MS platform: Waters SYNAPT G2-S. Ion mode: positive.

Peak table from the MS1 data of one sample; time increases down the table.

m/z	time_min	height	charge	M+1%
663.415	3.30	2.5e2	-	-
225.203	3.30	2.4e2	-	-
643.138	3.33	4.8e2	-	-
855.681	3.33	4.6e2	-	-
699.176	3.33	3.5e2	-	-
881.701	3.33	3.4e2	-	-
878.763	3.33	3.4e2	1	77
211.139	3.33	2.9e2	-	-
601.156	3.33	2.3e2	-	-
902.754	3.36	4.3e2	-	-
530.500	3.36	3.7e2	-	-
592.249	3.36	3.1e2	-	-
231.246	3.36	2.7e2	-	-
505.079	3.40	3.1e2	-	-
628.170	3.40	2.9e2	-	-
507.245	3.45	4.7e2	-	-
653.168	3.45	3.3e2	-	-
901.698	3.45	3.2e2	-	-
883.705	3.45	3.0e2	-	-
128.119	3.45	2.9e2	-	-
389.380	3.45	2.8e2	-	-
260.177	3.45	2.5e2	-	-
666.171	3.45	2.4e2	-	-
779.097	3.49	4.3e2	-	-
270.307	3.49	3.9e2	-	-
829.672	3.49	3.7e2	-	-
818.306	3.52	4.7e2	-	-
948.227	3.52	3.9e2	-	-
211.143	3.52	3.2e2	-	-
608.221	3.52	2.6e2	-	-
882.694	3.52	2.3e2	-	-
729.098	3.55	3.1e2	-	-
96.924	3.55	2.6e2	-	-
504.081	3.59	4.3e2	-	-
815.657	3.59	3.0e2	-	-
91.057	3.59	2.6e2	-	-
887.668	3.62	4.6e2	-	-
1056.450	3.62	3.7e2	-	-
171.148	3.62	3.3e2	-	-
926.704	3.62	3.2e2	-	-
431.067	3.62	3.0e2	-	-
911.205	3.62	2.6e2	-	-
919.641	3.62	2.1e2	-	-
501.254	3.68	4.1e2	-	-
874.212	3.68	3.1e2	-	-
371.047	3.68	2.4e2	-	-
585.180	3.71	4.6e2	-	-
270.094	3.71	4.6e2	-	-
346.330	3.71	2.7e2	-	-
342.002	3.71	2.7e2	-	-
525.341	3.71	2.7e2	-	-
408.346	3.74	3.4e2	-	-
270.305	3.74	3.4e2	-	-
901.695	3.74	3.3e2	-	-
904.766	3.74	3.1e2	-	-
332.927	3.74	2.6e2	-	-
141.138	3.74	2.5e2	-	-
528.484	3.78	3.9e2	-	-
852.742	3.78	3.6e2	-	-
124.025	3.78	3.1e2	-	-
389.380	3.78	2.6e2	-	-
705.086	3.81	4.5e2	-	-
549.451	3.81	4.3e2	-	-
689.156	3.81	3.6e2	-	-
911.191	3.81	3.2e2	-	-
858.630	3.81	3.1e2	-	-
256.255	3.81	3.1e2	-	-
839.732	3.81	2.9e2	-	-
796.687	3.81	2.7e2	-	-
364.304	3.84	4.1e2	-	-
975.520	3.84	3.9e2	-	-
522.568	3.84	3.9e2	-	-
1013.474	3.84	3.7e2	-	-
997.501	3.84	3.7e2	1	71
877.743	3.84	3.5e2	-	-
128.063	3.84	3.1e2	-	-
283.038	3.84	2.8e2	-	-
1057.455	3.84	2.7e2	-	-
237.201	3.84	2.7e2	-	-
544.207	3.84	2.4e2	-	-
830.615	3.84	2.3e2	-	-
728.108	3.90	3.5e2	-	-
228.263	3.90	3.2e2	-	-
843.681	3.90	3.2e2	-	-
715.118	3.90	2.0e2	-	-
1055.204	3.93	4.5e2	-	-
293.216	3.93	3.2e2	-	-
243.281	3.93	2.9e2	-	-
219.182	3.93	2.7e2	-	-
447.229	3.93	2.6e2	-	-
371.048	3.96	3.6e2	-	-
596.227	3.96	3.6e2	-	-
519.110	3.96	3.4e2	-	-
666.178	3.96	2.3e2	-	-
225.156	4.00	4.0e2	-	-
872.643	4.00	3.4e2	-	-
1133.224	4.00	3.0e2	-	-
1014.470	4.00	1.8e2	-	-
507.249	4.03	4.4e2	-	-
913.693	4.03	4.0e2	-	-
332.922	4.03	3.7e2	-	-
670.143	4.03	3.3e2	-	-
592.248	4.03	2.9e2	-	-
686.113	4.03	2.8e2	-	-
693.192	4.03	2.4e2	-	-
841.671	4.03	2.3e2	-	-
562.189	4.09	4.7e2	-	-
984.222	4.09	4.4e2	-	-
883.662	4.09	4.1e2	-	-
200.234	4.09	4.1e2	-	-
548.205	4.09	3.8e2	-	-
494.277	4.09	3.5e2	-	-
171.147	4.09	3.2e2	-	-
149.024	4.12	4.2e2	-	-
124.088	4.12	3.8e2	-	-
474.441	4.12	3.5e2	-	-
544.877	4.12	3.3e2	-	-
332.673	4.12	2.4e2	-	-
89.110	4.12	2.2e2	-	-
332.289	4.15	4.5e2	-	-
430.070	4.15	3.9e2	-	-
539.132	4.15	3.7e2	-	-
363.356	4.15	3.5e2	-	-
614.136	4.15	3.5e2	-	-
332.765	4.15	1.8e2	-	-
886.675	4.19	4.6e2	-	-
215.217	4.19	3.4e2	-	-
402.338	4.19	3.0e2	-	-
753.193	4.22	4.4e2	-	-
286.300	4.22	3.8e2	-	-
927.708	4.22	3.7e2	-	-
297.035	4.22	3.0e2	-	-
158.977	4.22	2.5e2	-	-
157.972	4.22	2.2e2	-	-
779.102	4.25	4.5e2	1	48
721.458	4.25	3.0e2	-	-
847.646	4.25	2.9e2	-	-
707.083	4.25	2.4e2	-	-
207.028	4.25	2.4e2	-	-
948.220	4.31	3.3e2	-	-
472.426	4.31	3.0e2	-	-
162.898	4.34	3.8e2	-	-
366.398	4.34	3.7e2	-	-
332.971	4.34	3.1e2	-	-
883.648	4.34	3.1e2	-	-
349.314	4.34	2.6e2	-	-
217.100	4.34	2.2e2	-	-
560.231	4.37	3.9e2	-	-
577.483	4.37	3.8e2	-	-
901.683	4.37	3.1e2	-	-
866.755	4.37	2.3e2	-	-
912.188	4.37	1.9e2	-	-
696.165	4.37	1.5e2	-	-
480.249	4.41	4.7e2	-	-
282.042	4.41	4.6e2	-	-
538.247	4.41	4.5e2	-	-
430.368	4.41	4.3e2	-	-
394.421	4.41	3.8e2	-	-
103.957	4.41	3.7e2	-	-
200.233	4.41	3.1e2	-	-
96.924	4.41	3.0e2	-	-
178.871	4.41	2.7e2	-	-
389.378	4.41	2.6e2	-	-
431.064	4.41	2.4e2	-	-
318.268	4.41	1.9e2	-	-
333.296	4.41	1.7e2	-	-
857.632	4.44	4.2e2	-	-
91.057	4.44	3.4e2	-	-
332.937	4.44	2.9e2	-	-
327.064	4.44	2.5e2	-	-
837.175	4.47	4.0e2	-	-
490.282	4.47	3.5e2	-	-
283.039	4.47	3.1e2	-	-
312.350	4.47	3.0e2	-	-
170.127	4.47	2.8e2	-	-
766.218	4.47	2.5e2	-	-
213.202	4.47	2.4e2	-	-
332.693	4.47	1.5e2	-	-
261.124	4.53	3.3e2	-	-
228.225	4.53	2.7e2	-	-
120.983	4.53	2.5e2	-	-
839.735	4.53	2.4e2	-	-
368.412	4.56	3.8e2	-	-
522.567	4.56	3.4e2	-	-
879.760	4.56	2.7e2	-	-
774.187	4.56	2.4e2	-	-
376.338	4.60	4.2e2	-	-
283.252	4.60	2.5e2	-	-
159.115	4.60	2.5e2	-	-
417.015	4.60	1.5e2	-	-
763.169	4.63	4.5e2	-	-
872.662	4.63	3.7e2	-	-
337.221	4.63	3.3e2	-	-
118.087	4.63	2.9e2	-	-
528.487	4.63	2.9e2	-	-
494.259	4.66	4.2e2	-	-
878.757	4.66	3.8e2	-	-
530.501	4.66	3.6e2	-	-
694.136	4.66	3.2e2	-	-
124.025	4.66	3.0e2	-	-
432.270	4.66	3.0e2	-	-
874.306	4.72	4.2e2	-	-
715.117	4.72	2.3e2	-	-
504.083	4.72	2.0e2	-	-
332.858	4.72	1.6e2	-	-
611.194	4.75	3.9e2	-	-
895.653	4.75	2.7e2	-	-
543.541	4.75	2.5e2	-	-
103.958	4.75	2.1e2	-	-
614.139	4.78	4.0e2	-	-
286.300	4.78	3.9e2	-	-
837.180	4.78	3.7e2	-	-
515.210	4.78	3.1e2	-	-
219.183	4.78	3.0e2	-	-
1059.217	4.78	2.8e2	-	-
270.092	4.78	2.6e2	-	-
844.626	4.78	2.3e2	-	-
772.185	4.82	3.4e2	-	-
408.344	4.82	3.1e2	-	-
321.118	4.82	2.0e2	-	-
824.707	4.82	1.8e2	-	-
144.982	4.85	2.7e2	-	-
389.378	4.85	2.5e2	-	-
332.956	4.85	2.5e2	-	-
864.734	4.85	2.0e2	-	-
664.418	4.85	1.9e2	-	-
290.224	4.85	1.7e2	-	-
836.167	4.88	3.3e2	-	-
89.110	4.88	2.2e2	-	-
453.183	4.88	1.8e2	-	-
113.118	4.88	1.7e2	-	-
338.246	4.94	3.2e2	-	-
374.324	4.94	3.2e2	-	-
853.114	4.94	2.3e2	-	-
211.140	4.97	3.7e2	-	-
402.339	4.97	3.3e2	-	-
565.486	4.97	2.5e2	-	-
354.269	4.97	2.0e2	-	-
332.284	5.00	4.0e2	-	-
332.928	5.00	3.0e2	-	-
259.246	5.00	2.4e2	-	-
858.641	5.00	2.0e2	-	-
900.694	5.00	1.7e2	-	-
194.116	5.03	4.7e2	-	-
240.222	5.03	4.2e2	-	-
376.341	5.03	4.0e2	-	-
505.077	5.03	2.2e2	-	-
416.016	5.07	3.7e2	-	-
338.327	5.07	3.3e2	-	-
874.297	5.07	3.0e2	-	-
320.281	5.07	2.8e2	-	-
663.412	5.07	2.5e2	-	-
515.203	5.07	2.0e2	-	-
768.193	5.07	1.6e2	-	-
983.195	5.10	4.6e2	-	-
272.249	5.10	3.7e2	-	-
432.279	5.10	2.8e2	-	-
333.295	5.10	2.2e2	-	-
764.168	5.10	2.2e2	-	-
333.082	5.10	2.1e2	-	-
846.198	5.10	2.0e2	-	-
368.405	5.15	2.8e2	-	-
267.959	5.15	2.8e2	-	-
376.336	5.15	2.2e2	-	-
332.887	5.15	2.2e2	-	-
133.086	5.19	2.6e2	-	-
874.215	5.22	4.2e2	-	-
901.691	5.22	3.4e2	-	-
269.955	5.22	3.1e2	-	-
170.127	5.25	4.3e2	-	-
381.233	5.25	3.3e2	-	-
374.360	5.25	2.4e2	-	-
490.278	5.29	3.3e2	-	-
763.170	5.29	3.3e2	-	-
500.455	5.29	2.3e2	-	-
199.176	5.29	2.1e2	-	-
332.899	5.29	2.1e2	-	-
981.190	5.32	4.5e2	-	-
448.284	5.32	3.7e2	-	-
528.483	5.32	3.3e2	-	-
200.233	5.32	2.6e2	-	-
257.226	5.32	2.4e2	-	-
364.309	5.32	2.1e2	-	-
910.205	5.32	2.1e2	-	-
162.006	5.32	2.0e2	-	-
349.169	5.32	2.0e2	-	-
332.998	5.37	4.2e2	-	-
357.052	5.37	3.3e2	-	-
517.217	5.37	2.0e2	-	-
1131.243	5.37	1.9e2	-	-
283.166	5.41	4.0e2	-	-
911.198	5.41	3.5e2	-	-
571.568	5.41	2.9e2	-	-
333.060	5.41	2.8e2	-	-
403.392	5.41	2.8e2	-	-
333.021	5.41	2.5e2	-	-
374.325	5.41	2.4e2	-	-
453.186	5.41	2.0e2	-	-
415.234	5.41	2.0e2	-	-
1057.209	5.44	4.6e2	-	-
270.270	5.44	4.0e2	-	-
394.420	5.44	3.6e2	-	-
356.252	5.44	3.6e2	-	-
273.158	5.44	3.3e2	-	-
503.080	5.44	3.1e2	-	-
365.141	5.44	3.1e2	-	-
318.264	5.44	2.6e2	-	-
722.462	5.44	2.3e2	-	-
347.297	5.44	2.0e2	-	-
332.564	5.44	1.7e2	-	-
366.390	5.47	3.9e2	-	-
259.274	5.47	3.4e2	-	-
363.294	5.47	2.9e2	-	-
332.461	5.47	2.7e2	-	-
332.784	5.47	2.4e2	-	-
349.313	5.47	2.3e2	-	-
539.134	5.47	2.2e2	-	-
463.279	5.47	1.9e2	-	-
133.064	5.50	3.3e2	-	-
333.041	5.50	2.9e2	-	-
332.966	5.50	2.9e2	3	53
332.580	5.50	2.2e2	-	-
120.983	5.56	4.3e2	-	-
332.977	5.56	4.3e2	-	-
1058.208	5.56	3.1e2	-	-
501.253	5.56	2.7e2	-	-
389.379	5.56	2.3e2	-	-
472.425	5.56	2.2e2	-	-
58.069	5.56	1.8e2	-	-
217.100	5.59	2.8e2	-	-
950.216	5.59	2.3e2	-	-
490.195	5.59	1.7e2	-	-
526.400	5.59	1.7e2	-	-
346.333	5.62	4.7e2	-	-
948.215	5.62	3.8e2	-	-
490.280	5.62	2.5e2	-	-
228.227	5.62	2.3e2	-	-
885.668	5.62	2.1e2	-	-
875.205	5.66	4.4e2	-	-
773.187	5.66	3.0e2	-	-
1130.242	5.66	2.5e2	-	-
522.570	5.66	2.2e2	-	-
354.271	5.66	1.4e2	-	-
843.627	5.69	2.2e2	-	-
228.262	5.69	2.1e2	-	-
1021.221	5.69	2.0e2	-	-
871.662	5.69	1.8e2	-	-
59.064	5.72	2.8e2	-	-
393.193	5.72	2.5e2	-	-
984.219	5.72	2.4e2	-	-
511.253	5.72	2.4e2	-	-
1132.228	5.72	2.0e2	-	-
282.042	5.72	1.7e2	-	-
365.142	5.78	4.0e2	-	-
356.253	5.78	3.0e2	-	-
1021.238	5.78	2.2e2	-	-
312.349	5.78	1.9e2	-	-
122.981	5.81	2.2e2	-	-
259.247	5.81	1.8e2	-	-
231.246	5.81	1.8e2	-	-
947.224	5.84	4.2e2	-	-
516.506	5.84	3.9e2	-	-
333.023	5.84	3.3e2	-	-
408.346	5.84	3.0e2	-	-
333.053	5.84	2.4e2	-	-
363.356	5.84	1.8e2	-	-
341.004	5.87	4.2e2	-	-
139.123	5.87	2.4e2	-	-
182.511	5.87	2.2e2	-	-
763.164	5.91	2.6e2	-	-
528.482	5.91	2.2e2	-	-
357.053	5.91	1.8e2	-	-
101.117	5.94	4.1e2	-	-
215.252	5.94	3.6e2	-	-
182.533	5.94	2.3e2	-	-
259.277	5.94	2.2e2	-	-
182.244	5.94	2.1e2	-	-
617.008	5.94	2.0e2	-	-
564.323	5.94	1.9e2	-	-
211.139	5.99	3.6e2	-	-
113.109	5.99	3.2e2	-	-
331.196	5.99	2.5e2	-	-
543.537	5.99	2.4e2	-	-
149.023	5.99	2.1e2	-	-
608.344	5.99	1.7e2	-	-
542.535	6.03	3.9e2	-	-
332.917	6.03	3.8e2	-	-
469.282	6.03	2.6e2	-	-
129.103	6.03	2.5e2	-	-
209.129	6.03	2.2e2	-	-
333.345	6.06	2.1e2	-	-
270.095	6.06	2.0e2	-	-
128.119	6.09	4.1e2	-	-
195.118	6.09	2.9e2	-	-
432.258	6.09	2.9e2	-	-
318.265	6.09	2.9e2	-	-
343.282	6.09	2.2e2	-	-
571.563	6.09	2.0e2	-	-
516.214	6.12	4.5e2	-	-
366.393	6.12	3.4e2	-	-
